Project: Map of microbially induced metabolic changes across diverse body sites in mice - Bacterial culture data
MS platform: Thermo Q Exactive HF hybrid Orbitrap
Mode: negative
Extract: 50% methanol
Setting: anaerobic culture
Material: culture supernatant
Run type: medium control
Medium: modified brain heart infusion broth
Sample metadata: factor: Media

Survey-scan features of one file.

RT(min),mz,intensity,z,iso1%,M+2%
8.29,136.862,2.4e4,-,-,-
8.29,573.265,1.4e4,1,37,-
8.29,181.071,1.3e4,-,-,-
8.29,510.216,1.3e4,-,-,-
8.29,112.963,1.2e4,-,-,-
8.29,224.076,1.2e4,-,-,-
8.30,559.271,1.1e5,-,-,-
8.30,257.074,5.6e4,-,-,-
8.30,263.069,2.6e4,-,-,-
8.30,191.928,1.1e4,-,-,-
8.31,390.868,4.5e4,1,19,-
8.31,514.249,4.0e4,-,-,-
8.31,232.931,3.6e4,-,-,-
8.31,380.228,3.2e4,1,23,-
8.31,216.098,2.9e4,-,-,-
8.31,406.181,2.0e4,-,-,-
8.31,296.064,1.9e4,-,-,-
8.31,189.931,1.9e4,-,-,-
8.31,317.019,1.7e4,-,-,-
8.31,399.270,1.5e4,-,-,-
8.31,327.166,1.1e4,-,-,-
8.32,344.038,1.1e5,1,10,-
8.32,374.155,1.1e5,1,17,-
8.32,290.134,9.5e4,-,-,-
8.32,168.027,9.5e4,-,-,-
8.32,187.941,8.5e4,-,-,-
8.32,301.150,7.1e4,-,-,-
8.32,245.042,4.9e4,-,-,-
8.32,373.171,4.8e4,1,16,-
8.32,88.040,3.9e4,-,-,-
8.32,245.969,3.8e4,-,-,-
8.32,236.014,3.6e4,-,-,-
8.32,560.255,3.5e4,1,24,-
8.32,173.092,2.8e4,-,-,-
8.32,371.192,2.5e4,-,-,-
8.32,84.009,2.1e4,-,-,-
8.32,309.108,2.1e4,-,-,-
8.32,165.018,2.1e4,-,-,-
8.32,405.197,1.8e4,-,-,-
8.32,229.936,1.6e4,-,-,-
8.32,361.171,1.5e4,-,-,-
8.32,101.072,1.5e4,-,-,-
8.32,340.197,1.3e4,-,-,-
8.32,500.234,1.2e4,-,-,-
8.34,543.276,9.2e4,-,-,-
8.34,475.202,8.7e4,-,-,-
8.34,685.315,6.5e4,2,74,-
8.34,360.140,3.9e4,-,-,-
8.34,502.213,3.2e4,-,-,-
8.34,188.103,3.0e4,-,-,-
8.34,716.344,2.4e4,-,-,-
8.34,244.986,2.4e4,-,-,-
8.34,489.200,2.3e4,-,-,-
8.34,501.229,1.6e4,-,-,-
8.34,458.223,1.3e4,-,-,-
8.34,405.249,1.3e4,-,-,-
8.34,663.299,1.2e4,-,-,-
8.35,213.048,5.7e4,-,-,-
8.35,428.213,5.1e4,-,-,-
8.35,604.245,4.7e4,-,-,-
8.35,202.082,3.8e4,-,-,-
8.35,287.135,3.5e4,-,-,-
8.35,431.176,3.3e4,-,-,-
8.35,607.211,1.2e4,-,-,-
8.35,457.192,1.1e4,-,-,-
8.36,162.838,1.1e5,-,-,-
8.36,160.841,1.0e5,-,-,-
8.36,336.857,1.0e5,-,-,-
8.36,201.087,9.8e4,-,-,-
8.36,170.870,8.0e4,-,-,-
8.36,128.877,7.0e4,-,-,-
8.36,180.899,6.5e4,-,-,-
8.36,371.265,5.5e4,1,17,-
8.36,172.867,4.5e4,-,-,-
8.36,136.909,4.4e4,-,-,-
8.36,258.914,3.9e4,-,-,-
8.36,362.874,3.1e4,-,-,-
8.36,164.835,2.9e4,-,-,-
8.36,326.828,2.1e4,-,-,-
8.36,92.920,1.9e4,-,-,-
8.36,349.865,1.8e4,-,-,-
8.36,182.896,1.7e4,-,-,-
8.36,338.857,1.7e4,-,-,-
8.36,138.906,1.4e4,-,-,-
8.36,299.918,1.1e4,-,-,-
8.37,304.032,1.0e5,-,-,-
8.37,174.088,7.2e4,-,-,-
8.37,131.082,3.4e4,-,-,-
8.37,613.263,3.1e4,-,-,-
8.37,157.011,2.7e4,-,-,-
8.37,573.250,2.0e4,-,-,-
8.37,252.145,1.6e4,-,-,-
8.37,355.172,1.1e4,-,-,-
8.39,131.046,1.1e5,-,-,-
8.39,243.059,8.7e4,-,-,-
8.39,628.307,3.0e4,1,30,-
8.39,385.255,3.0e4,-,-,-
8.39,463.265,1.7e4,-,-,-
8.39,302.134,1.1e4,-,-,-
8.40,232.093,5.0e4,-,-,-
